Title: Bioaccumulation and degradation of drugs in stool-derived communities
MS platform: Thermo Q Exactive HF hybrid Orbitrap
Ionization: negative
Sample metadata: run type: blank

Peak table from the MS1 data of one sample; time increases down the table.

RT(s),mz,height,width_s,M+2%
169,232.931,5.5e5,3,-
169,299.919,4.9e5,13,-
169,301.090,3.3e5,2,-
169,229.937,3.0e5,3,-
169,138.984,9.9e5,2,-
169,248.990,8.9e5,2,9
169,150.067,8.6e5,2,-
169,148.058,6.1e5,2,-
169,234.042,4.8e5,2,-
169,105.074,4.5e5,2,-
169,343.101,4.0e5,2,-
169,186.989,3.6e5,2,-
169,131.053,3.0e5,2,-
169,289.993,2.7e5,2,-
169,216.854,2.6e5,21,-
170,91.003,4.1e6,12,-
170,321.119,8.1e5,2,-
170,217.052,8.1e5,3,-
170,116.071,5.9e5,6,-
170,171.046,3.2e5,3,-
170,269.024,3.0e5,2,-
170,288.983,2.6e5,2,-
170,100.933,2.5e6,2,-
170,128.035,1.4e6,4,-
170,239.034,4.3e5,2,-
170,213.879,3.2e5,6,-
171,112.985,9.0e6,3,-
171,68.995,8.6e5,5,-
171,116.071,5.4e5,5,-
171,248.960,4.7e5,5,-
172,129.975,2.9e5,6,-
172,96.969,6.7e5,2,-
173,180.972,3.5e5,6,-
173,116.928,4.1e6,1,-
173,91.003,3.2e6,1,-
173,112.985,8.4e6,3,-
173,100.933,2.0e6,1,-
173,96.969,1.5e6,1,-
173,128.035,1.2e6,1,-
173,144.923,1.2e6,4,-
174,61.987,9.2e5,2,-
174,68.995,7.5e5,3,-
175,132.029,4.1e5,3,-
175,96.969,2.4e6,2,-
175,128.035,1.4e6,4,-
176,164.956,1.0e6,6,-
176,232.944,3.0e5,7,-
176,96.969,3.3e6,2,-
176,196.894,7.8e5,3,-
176,194.946,7.0e5,3,-
176,216.928,6.2e5,4,-
176,176.935,3.0e5,3,-
176,78.958,2.9e5,5,-
177,171.910,2.7e5,18,-
177,180.148,4.1e6,2,-
177,248.136,7.0e5,2,-
177,179.142,5.4e5,2,-
177,278.125,4.6e5,2,-
177,89.023,3.8e5,5,-
177,300.107,3.6e5,2,-
177,138.126,2.9e5,2,-
178,116.928,4.3e6,8,-
178,91.003,3.9e6,6,-
178,191.019,3.6e6,4,1
178,100.933,1.6e6,2,-
178,153.148,7.8e5,2,-
178,299.079,3.3e5,2,-
178,221.136,2.7e5,2,-
179,112.985,8.8e6,11,-
179,128.035,1.4e6,5,-
179,61.987,1.1e6,6,-
179,68.995,8.7e5,2,-
179,116.071,5.4e5,4,-
179,100.933,1.8e6,3,-
179,301.079,3.0e5,3,43
179,144.923,1.1e6,5,-
180,115.920,1.8e6,9,-
180,192.928,6.9e5,4,40
180,146.923,4.8e5,4,45
181,260.916,2.7e5,4,39
181,116.071,5.3e5,3,-
183,91.003,3.2e6,2,-
183,130.087,1.3e6,2,-
183,144.923,9.3e5,2,-
183,68.995,7.9e5,3,-
183,100.933,1.5e6,2,-
184,128.035,1.3e6,3,-
185,96.959,2.5e6,2,-
185,196.885,3.2e5,2,-
187,128.035,1.1e6,2,-
187,158.978,5.1e5,10,13
187,258.916,4.1e5,41,-
188,130.087,1.3e6,3,-
188,128.035,1.1e6,1,-
188,102.948,2.9e5,25,-
188,118.050,3.0e5,4,-
188,68.995,7.7e5,2,-
189,130.087,1.3e6,1,-
189,190.928,2.6e6,28,-
189,146.938,1.5e6,7,-
189,336.859,3.1e5,10,-
190,128.035,1.2e6,3,-
190,61.987,8.5e5,3,-
190,112.985,7.5e6,5,-
190,116.071,6.2e5,8,-
192,91.003,3.2e6,2,-
192,128.035,1.1e6,2,-
192,61.987,8.4e5,3,-
192,117.018,2.9e5,3,-
192,130.087,1.4e6,2,-
192,116.928,1.2e6,6,-
193,112.985,8.0e6,8,-
193,96.969,5.9e5,12,-
194,130.087,1.4e6,1,-
194,116.928,1.2e6,2,-
194,116.071,6.1e5,3,-
195,235.926,3.0e5,16,-
195,320.886,3.5e5,14,-
197,174.956,2.0e6,16,-
198,116.928,1.2e6,2,-
198,146.938,1.1e6,3,-
198,61.987,7.8e5,1,-
199,130.087,1.4e6,4,-
199,116.071,6.1e5,3,-
199,128.035,1.0e6,2,-
200,91.003,3.4e6,3,-
201,112.985,7.8e6,2,-
201,116.928,1.4e6,2,-
201,130.087,1.4e6,2,-
201,128.035,1.1e6,2,-
201,146.938,1.0e6,4,-
202,61.987,7.3e5,1,-
203,91.003,3.6e6,2,-
203,116.071,6.4e5,2,-
203,112.985,8.2e6,1,-
203,116.928,1.4e6,1,-
203,130.087,1.4e6,1,-
203,180.973,5.3e5,18,-
204,128.035,1.0e6,2,-
204,91.003,3.4e6,1,-
204,116.928,1.7e6,1,-
204,130.087,1.4e6,1,-
204,146.938,9.7e5,2,-
205,130.087,1.5e6,2,-
205,115.920,7.0e5,4,-
205,116.071,6.7e5,4,-
206,128.035,1.1e6,3,-
207,116.928,2.3e6,3,-
207,112.985,8.6e6,5,-
207,146.938,9.3e5,2,-
207,100.933,9.2e5,5,-
208,91.003,3.5e6,4,-
208,130.087,1.6e6,3,-
208,115.920,1.5e6,5,-
208,144.923,6.7e5,4,-
209,61.987,9.4e5,6,-
209,100.933,1.2e6,2,-
209,116.928,2.7e6,3,-
209,128.035,1.1e6,3,-
210,91.003,3.9e6,3,-
210,96.969,6.3e5,19,-
210,112.985,9.1e6,2,-
210,173.926,8.2e5,30,-
210,116.071,7.0e5,7,-
211,100.933,1.6e6,2,-
212,112.985,9.2e6,2,-
212,115.920,1.7e6,4,-
212,128.035,1.2e6,2,-
212,99.925,4.1e5,9,-
212,144.923,1.1e6,3,-
212,68.995,1.0e6,30,-
212,61.987,9.3e5,3,-
212,91.003,3.7e6,2,-
213,115.920,1.9e6,1,-
213,100.933,1.8e6,2,-
214,112.985,8.9e6,3,-
215,130.087,1.8e6,7,-
215,144.923,1.3e6,3,-
215,128.035,1.2e6,3,-
215,61.987,9.0e5,3,-
217,99.925,3.9e5,13,-
217,100.933,1.7e6,2,-
217,112.985,8.4e6,2,-
217,116.928,3.5e6,8,-
218,144.923,1.1e6,2,-
218,91.003,4.0e6,4,-
218,130.087,1.7e6,2,-
218,116.928,3.5e6,1,-
218,100.933,1.6e6,1,-
218,61.987,9.4e5,4,-
218,117.928,4.3e5,23,-
219,112.985,8.5e6,2,-
219,116.928,3.4e6,4,-
219,100.933,1.6e6,3,-
219,144.923,9.7e5,3,-
221,116.071,7.6e5,5,-
222,91.003,3.5e6,2,-
222,100.933,1.2e6,5,-
222,144.923,8.6e5,7,-
223,68.995,8.8e5,3,-
223,112.985,8.5e6,4,-
223,116.928,3.0e6,2,-
223,115.920,1.3e6,2,-
223,197.963,7.1e5,42,-
223,130.087,1.8e6,5,-
223,61.987,1.1e6,2,-
223,146.965,9.4e5,42,-
225,128.035,1.1e6,1,-
226,130.087,1.7e6,3,-
226,116.071,7.4e5,4,-
226,115.920,1.2e6,2,-
226,128.035,1.1e6,1,-
227,68.995,7.1e5,1,-
227,130.087,1.7e6,1,-
227,116.928,3.2e6,3,-
227,115.920,1.3e6,1,-
227,100.933,1.3e6,2,-
